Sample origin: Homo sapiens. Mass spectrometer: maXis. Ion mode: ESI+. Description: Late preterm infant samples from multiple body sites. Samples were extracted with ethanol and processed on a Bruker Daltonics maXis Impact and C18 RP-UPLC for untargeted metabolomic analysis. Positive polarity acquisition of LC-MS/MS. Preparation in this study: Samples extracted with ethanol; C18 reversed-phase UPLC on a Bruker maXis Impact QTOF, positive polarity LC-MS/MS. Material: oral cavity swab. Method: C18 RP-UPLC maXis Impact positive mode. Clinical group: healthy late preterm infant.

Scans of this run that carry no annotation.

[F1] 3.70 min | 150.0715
77.0437:23 95.0546:29 105.0407:100 106.0443:8

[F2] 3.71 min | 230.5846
77.0434:6 95.0545:10 105.0398:100 106.0434:8 149.0680:52
150.0721:8 161.0003:10 163.0376:5 179.0117:20 197.0234:41
215.0345:65 216.0389:5

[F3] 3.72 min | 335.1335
105.0396:92 106.0429:8 145.0254:8 149.0680:21 160.9998:9
163.0372:22 179.0116:22 181.0480:16 197.0232:42 207.0653:16
215.0347:68 216.0379:5 225.0769:11 230.0830:100 231.0852:5
233.0466:5 249.0571:7 267.0686:37 268.0715:4 285.0804:55
286.0838:7

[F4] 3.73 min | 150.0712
77.0435:24 95.0545:32 105.0408:100 106.0441:8

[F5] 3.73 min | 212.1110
77.0435:7 95.0546:10 105.0397:100 106.0431:9 149.0679:49
150.0712:6

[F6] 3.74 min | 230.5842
77.0436:8 95.0544:12 105.0395:100 106.0430:9 149.0675:47
150.0710:6 161.0003:10 163.0367:6 179.0110:25 197.0226:42
215.0343:70 216.0377:6

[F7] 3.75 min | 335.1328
95.0558:4 105.0396:100 106.0424:9 145.0248:5 149.0682:33
150.0707:11 160.9997:10 163.0366:20 179.0111:20 181.0479:15
197.0229:40 207.0658:11 215.0344:71 216.0373:7 225.0775:9
230.0827:66 233.0452:5 267.0683:33 285.0795:55 286.0832:5

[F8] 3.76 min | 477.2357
199.0856:15 211.0862:22 213.1023:8 223.0863:30 224.0909:5
225.1022:10 237.1031:40 238.1076:10 250.1112:4 251.1197:15
261.1406:19 262.1440:5 265.1546:6 267.1714:6 279.1523:100
280.1556:23 297.1634:92 298.1666:18

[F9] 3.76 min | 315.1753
105.0391:35 149.0676:100 150.0707:9 195.0906:6 199.0858:12
211.0862:16 219.0915:4 223.0869:17 225.1019:4 237.1030:10
251.1197:5 279.1521:5

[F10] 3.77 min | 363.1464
98.9811:25 105.0393:100 135.0892:16 145.1095:21 163.0843:52
165.0666:17 165.1014:19 177.0174:25 177.0674:22 181.0493:28
186.0722:37 195.0779:66 197.0246:40 199.0846:31 207.0744:19
211.0859:29 213.0780:34 215.0353:74 223.0876:22 223.1375:23
225.0953:25 228.0828:24 237.1051:18 267.0683:32 285.0771:53
305.1513:17 347.2006:17 353.1249:50

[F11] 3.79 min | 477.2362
105.0404:7 199.0792:9 211.0846:28 213.1009:9 223.0851:27
225.1003:9 229.0873:10 233.0906:64 237.1028:41 238.1083:13
247.1007:9 249.1577:17 251.1188:20 251.1736:34 261.1092:7
261.1397:14 265.1550:64 266.1575:8 267.1325:64 267.1703:72
268.1375:8 268.1726:7 279.1515:100 280.1561:21 285.0801:7
285.1317:8 297.1639:79 298.1658:22

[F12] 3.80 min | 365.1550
99.0494:15 105.0394:60 107.0910:15 109.0722:16 125.1038:13
133.1081:13 135.0892:13 149.0673:18 165.0980:14 167.0778:13
179.0123:17 197.0224:23 215.0352:19 223.1077:17 247.1007:13
249.1242:13 249.1589:16 251.1379:100 265.1580:16 267.0707:28
285.0789:13 293.1528:16 309.1827:15 347.1964:21 349.2182:65
363.1983:21 363.2320:12 365.1566:98

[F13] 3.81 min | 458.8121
73.0328:6 89.0647:38 102.0729:5 133.0929:28 177.1216:15
221.1487:4 233.0905:37 233.1254:7 234.0931:5 247.0700:5
249.1586:11 251.1744:100 252.1813:7

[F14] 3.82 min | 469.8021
87.0509:18 89.0644:98 105.0368:19 124.0878:18 131.0935:18
133.0930:96 144.0846:32 149.0661:15 166.1010:18 177.1226:59
178.1252:15 221.1456:18 233.0886:68 240.1227:23 251.1805:17
257.0847:20 261.1220:100 262.1351:29 263.1379:21 267.1438:18
275.0943:20 277.1097:23 285.0775:26 309.1320:17 351.1641:15
451.2926:15 467.2844:93 468.2868:39

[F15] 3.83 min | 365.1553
97.0702:7 105.0399:28 107.0912:7 121.0710:8 137.0671:7
149.0670:6 149.1027:6 163.0842:6 163.1177:6 167.0813:12
197.0236:11 215.0332:22 233.1275:11 249.1556:9 251.0892:6
251.1378:100 252.1416:9 265.1571:9 267.0699:11 285.0801:10
293.1535:17 294.1549:6 307.1685:8 309.1809:11 349.2191:36
363.1974:22 363.2292:11 365.1570:56

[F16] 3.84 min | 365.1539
95.0545:8 95.0934:10 99.0487:8 105.0386:28 111.0868:9
135.0858:7 139.0820:7 149.0663:13 149.1003:11 151.1221:8
155.1167:9 165.1013:7 167.0795:12 179.0100:18 197.0222:31
215.0336:63 233.1308:7 234.1353:13 249.1593:11 251.1378:100
267.0645:11 285.0809:20 293.1490:14 309.1818:15 349.2160:40
363.1888:17 363.2400:9 365.1553:75

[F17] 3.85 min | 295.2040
95.0542:7 95.0907:7 105.0390:17 105.0744:9 107.0916:8
109.0719:8 109.1076:8 121.1079:9 123.0854:7 125.0667:14
131.0931:7 133.1074:6 135.0874:6 145.1066:6 147.0863:7
149.1044:9 153.0987:9 160.9995:17 179.0118:39 197.0222:72
198.0214:6 211.0848:12 215.0338:100 216.0377:10 233.0456:9
267.0666:9 285.0793:9 293.1634:6

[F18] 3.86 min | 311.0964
92.0545:23 108.0499:39 154.0690:11 155.0768:8 156.0194:40
156.0849:100 157.0879:6 173.0670:8 218.0342:8 230.0910:4
245.1157:11 311.0965:17

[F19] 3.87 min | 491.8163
87.0490:14 89.0648:100 102.0730:19 124.0859:13 133.0919:67
144.0815:19 149.0666:19 167.0767:12 177.1222:59 209.0817:21
215.0346:37 233.0917:28 249.1597:31 251.0940:15 263.1412:15
265.1568:22 267.0670:13 267.1726:37 277.1115:20 279.1696:21
281.1867:25 283.1638:19 285.0738:18 303.0444:16 311.0941:13
315.1681:13 353.1426:16 469.2716:15

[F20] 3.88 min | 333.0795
105.0383:26 149.0673:100 150.0710:11 181.0590:5 197.0213:4
215.0329:6

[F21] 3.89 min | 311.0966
92.0545:22 108.0500:38 141.0608:5 154.0691:11 155.0768:8
156.0197:39 156.0851:100 157.0876:6 173.0668:7 218.0336:7
230.0912:4 245.1157:10 311.0968:16

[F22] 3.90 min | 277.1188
95.0548:4 95.0904:5 105.0384:10 105.0750:6 107.0536:4
107.0944:3 117.0755:4 119.0786:11 120.0853:9 129.0773:5
131.0087:3 131.0917:3 134.1032:3 137.1036:5 147.1273:4
149.1032:5 158.1139:3 175.1195:3 179.0095:5 199.0795:3
211.0853:12 214.1708:6 215.0317:5 225.1031:7 232.1813:15
233.1844:4 237.1031:7 277.1189:100

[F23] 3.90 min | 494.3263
73.0327:26 80.0592:18 87.0491:18 89.0650:89 102.0729:31
105.0403:8 111.0806:11 123.0506:11 124.0876:23 133.0934:100
134.0948:10 149.0660:12 155.1066:9 177.1221:33 197.0241:18
215.0349:17 221.1574:7 233.0910:14 249.1573:7 267.0677:21
267.1651:10 268.1746:7 281.1530:7 283.1700:9 285.0782:44
303.0469:19 311.0976:10 491.2902:9

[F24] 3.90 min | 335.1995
97.0694:2 105.0389:20 106.0418:5 109.0697:2 123.0866:3
137.0642:2 149.0675:42 150.0716:23 151.0796:4 163.0362:3
169.0927:2 179.0120:2 181.0576:4 197.0217:7 215.0316:13
285.0760:5 333.1853:3 335.1994:100

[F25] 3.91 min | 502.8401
87.0499:10 89.0646:76 90.0674:8 102.0715:14 124.0878:14
133.0929:100 134.0958:15 144.0835:14 147.0503:12 155.1072:12
163.0474:32 166.0994:10 177.1207:68 197.0232:12 233.0896:17
261.1224:9 267.0702:14 277.1188:31 278.1250:10 283.1880:9
285.0789:23 291.1342:9 293.1522:13 295.0590:8 313.0749:14
500.3008:19 501.2366:10 501.2884:14

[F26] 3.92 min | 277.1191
81.0748:3 84.9651:3 93.0742:4 98.9798:3 105.0379:9
105.0753:4 107.0546:18 107.0914:3 109.0727:7 119.0923:6
121.1023:4 123.0865:3 133.0725:12 133.1030:3 135.0845:3
137.1031:3 145.1074:4 147.0891:4 149.1024:4 160.1171:4
161.1050:3 163.0356:5 179.0107:3 183.0853:3 197.0277:5
209.0829:3 215.0358:6 277.1190:100

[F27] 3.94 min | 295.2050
93.0751:8 95.0544:12 99.0513:7 105.0391:22 105.0739:11
107.0551:76 107.0917:16 109.0705:12 111.0860:11 121.0698:8
123.0871:13 125.0639:9 125.1017:9 133.0706:9 133.1069:8
135.0870:10 137.0651:7 137.1058:12 145.1098:10 149.1035:13
161.0005:14 163.1211:11 179.0115:25 197.0227:69 215.0342:100
233.0484:8 267.0618:10 293.1876:24

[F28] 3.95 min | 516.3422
73.0341:15 80.0593:17 87.0499:13 89.0651:82 102.0741:12
109.1040:11 111.0775:9 113.0647:7 124.0875:15 127.0462:11
133.0939:100 135.1238:18 137.1024:8 145.0593:9 155.1123:10
177.1226:21 193.1665:15 211.1815:24 233.0907:21 249.1288:6
249.1611:9 261.1259:10 267.0677:7 305.1524:61 306.1555:11
307.1667:19 309.1454:7 513.3016:6

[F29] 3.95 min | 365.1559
93.0744:10 105.0396:18 133.1087:11 135.0520:9 139.0569:8
149.0686:13 161.0725:10 161.1035:8 167.0794:9 174.0822:11
179.0116:9 193.0973:9 197.0232:24 207.0651:10 215.0330:33
218.1088:14 249.1216:14 251.0929:13 251.1353:12 267.0667:8
277.1084:9 285.0806:11 347.1578:8 347.2017:10 349.2151:17
363.1989:37 363.2301:40 365.1541:100

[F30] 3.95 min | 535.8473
87.0505:9 89.0647:61 102.0744:10 124.0889:8 131.0777:8
133.0928:100 134.0970:7 137.0675:7 144.0844:29 155.1066:8
161.0689:6 166.0997:16 177.1221:42 215.0331:7 221.1504:18
240.1231:8 249.1633:8 265.1811:7 267.0698:9 267.1729:7
277.1121:15 283.1679:7 285.0812:9 295.1721:10 307.2032:9
309.1811:12 337.1229:9 365.1574:8

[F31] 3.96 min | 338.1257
79.0598:26 99.0497:25 105.0388:59 107.0919:32 121.0363:22
121.1094:31 123.0530:29 123.0884:35 125.1032:28 127.0817:22
145.1090:41 149.0651:37 149.1055:36 151.0830:25 153.0972:32
159.0877:18 179.0144:25 183.0386:29 197.0223:70 201.0516:20
215.0333:100 219.0675:18 285.0786:44 297.0608:29 319.1682:18
336.2044:60 336.2408:26 338.1258:57

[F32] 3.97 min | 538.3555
73.0332:19 80.0595:17 87.0473:12 89.0647:75 102.0736:32
111.0792:7 124.0874:25 131.0781:6 133.0938:100 134.0960:6
146.1022:9 149.0673:13 155.1094:6 177.1210:23 221.1516:6
233.0892:8 267.1742:6 277.1143:7 279.1730:8 295.1247:5
295.1691:9 317.1082:6 317.1393:5 325.1410:14 337.1238:22
535.3158:12 535.8187:8 536.3049:10

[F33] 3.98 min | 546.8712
87.0484:4 89.0653:22 102.0735:4 124.0880:4 133.0933:40
144.0853:4 177.1218:16 221.1518:4 233.0906:18 335.2016:6
337.1225:100 338.1250:20 545.3171:6

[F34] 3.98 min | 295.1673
81.0742:8 93.0771:6 95.0565:6 105.0399:20 105.0757:6
109.0714:9 111.0872:6 119.0939:9 123.0863:10 125.0665:8
127.1217:6 133.1080:9 135.0888:14 137.1045:7 145.1088:8
149.1014:6 153.0974:6 160.9987:7 163.0355:6 179.0121:17
187.1249:7 197.0242:23 215.0331:34 259.1003:9 275.0678:6
293.1533:8 293.1841:8 295.1671:100

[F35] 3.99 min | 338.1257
93.0771:51 105.0380:58 121.0704:29 125.0648:29 133.0721:28
133.1101:56 135.0869:44 137.0692:32 141.0968:42 143.0936:31
149.1019:33 151.0838:40 151.1191:58 153.1006:57 163.0848:48
167.0744:38 170.0659:32 179.0110:28 191.1122:29 197.0236:64
215.0333:87 245.1292:31 267.0685:32 275.0724:30 285.0845:38
336.1762:38 336.2038:94 338.1228:100

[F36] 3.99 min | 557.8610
89.0652:68 102.0696:9 124.0881:11 133.0933:100 134.0967:10
144.0849:41 149.0684:10 155.1077:9 166.1013:17 177.1202:59
188.1142:15 196.0973:8 210.1294:7 221.1484:16 233.0893:12
259.0974:14 265.1776:8 277.1105:30 295.1197:7 303.1234:6
337.1230:7 347.2016:7 349.1824:8 349.2145:9 351.1974:6
555.2197:14 556.2242:7 556.3037:7

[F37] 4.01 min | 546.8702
233.0924:19 337.1219:100 338.1258:17

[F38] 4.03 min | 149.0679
77.0437:24 95.0547:36 105.0409:100 106.0446:8 149.0670:16

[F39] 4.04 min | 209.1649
77.0439:7 95.0548:12 105.0398:100 106.0420:4 149.0681:47

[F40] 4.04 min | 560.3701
89.0638:13 102.0729:9 105.0393:6 127.0827:8 133.0932:21
149.0685:21 177.1256:7 201.0692:7 215.0373:6 233.0900:9
247.0953:13 247.1434:9 249.1600:31 250.1667:6 289.1183:7
299.1289:6 331.1396:6 333.1895:6 335.1543:8 335.1969:6
337.1224:100 338.1280:9 347.1505:6 347.2008:9 348.1654:7
349.1794:8 349.2194:6 351.2003:11

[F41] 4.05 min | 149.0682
77.0433:19 95.0549:34 105.0407:100 106.0447:5 149.0689:11

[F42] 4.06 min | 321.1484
95.0910:3 99.0481:3 105.0387:7 105.0759:7 107.0908:4
109.0696:4 123.0497:4 123.0863:3 133.0720:3 135.0892:6
137.0636:3 147.1270:3 149.0678:4 149.1038:4 151.0495:4
161.1041:3 163.0381:3 167.1172:3 175.1213:3 179.0125:3
181.0485:3 181.1060:3 197.0200:5 209.1266:3 215.0352:5
305.1846:6 319.1744:7 321.1491:100

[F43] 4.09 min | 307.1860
91.0591:6 93.0754:4 95.0549:5 105.0763:10 107.0548:62
107.0917:6 109.0723:9 121.1097:5 129.0786:5 131.0564:100
131.0939:7 132.0566:5 133.0722:27 133.1083:12 135.0871:8
137.1040:8 138.1081:5 145.0707:4 145.1092:8 147.0888:27
147.1273:8 158.0807:6 159.0886:16 171.0910:9 173.1060:29
175.1233:6 187.1213:8 213.1403:9

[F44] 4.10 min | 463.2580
105.0394:15 107.0558:100 131.0574:38 133.0710:27 145.0715:11
147.0871:17 171.0903:18 173.0705:28 173.1053:14 187.1211:13
189.1369:22 197.0702:19 199.0809:10 211.0874:53 213.1353:14
225.1027:21 233.0924:26 249.1607:18 251.1401:27 251.1756:23
281.1682:51 282.1693:13 283.1822:12 307.1840:11 349.1999:11
461.2543:12 461.2787:14 463.2525:31

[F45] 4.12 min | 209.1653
77.0444:5 95.0551:10 105.0398:100 149.0683:47

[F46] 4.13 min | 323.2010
81.0763:3 93.0746:6 95.0888:3 105.0367:3 105.0757:3
107.0553:3 107.0919:4 121.1061:3 123.0874:7 125.1033:3
131.0917:5 141.0996:4 145.1080:4 147.0894:5 159.1266:3
179.0125:3 189.0972:3 215.0362:3 217.0829:3 221.1252:6
223.0879:4 248.1051:4 249.1612:32 250.1640:8 265.1597:4
305.1911:9 321.1833:13 323.2007:100

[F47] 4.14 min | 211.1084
77.0439:6 95.0548:13 105.0399:100 106.0434:6 149.0680:49

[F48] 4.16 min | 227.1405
79.0609:15 81.0756:13 83.0546:8 85.0713:10 91.0606:31
93.0751:20 95.0543:31 95.0922:31 105.0403:100 105.0757:18
106.0409:13 107.0554:13 107.0914:28 109.0718:9 109.1066:9
117.0749:12 119.0914:21 121.0725:11 121.1086:9 123.0868:19
131.0912:11 133.1090:14 135.0872:10 135.1247:42 145.1094:31
149.0679:69 163.1231:29 215.0332:15

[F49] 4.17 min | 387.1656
105.0400:43 149.0660:31 167.0787:100 177.0626:29 191.0809:41
195.0785:29 215.0860:26 234.0816:34 247.0889:47 248.0933:32
249.1056:36 259.0884:29 276.0887:37 277.1006:62 279.1180:41
291.1196:32 293.0976:50 294.1029:31 304.0898:32 305.0977:77
306.1036:42 307.1105:36 309.1320:49 319.1122:43 336.1182:27
337.1265:97 339.1378:27 351.1413:30

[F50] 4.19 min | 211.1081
77.0430:6 95.0544:11 105.0396:100 106.0435:5 149.0679:42

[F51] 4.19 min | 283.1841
95.0545:6 105.0410:6 105.0739:5 107.0545:100 108.0584:5
109.0692:4 125.1025:4 133.0719:7 147.0524:12 147.0885:7
149.1024:4 197.0211:8 215.0353:14 281.1882:7
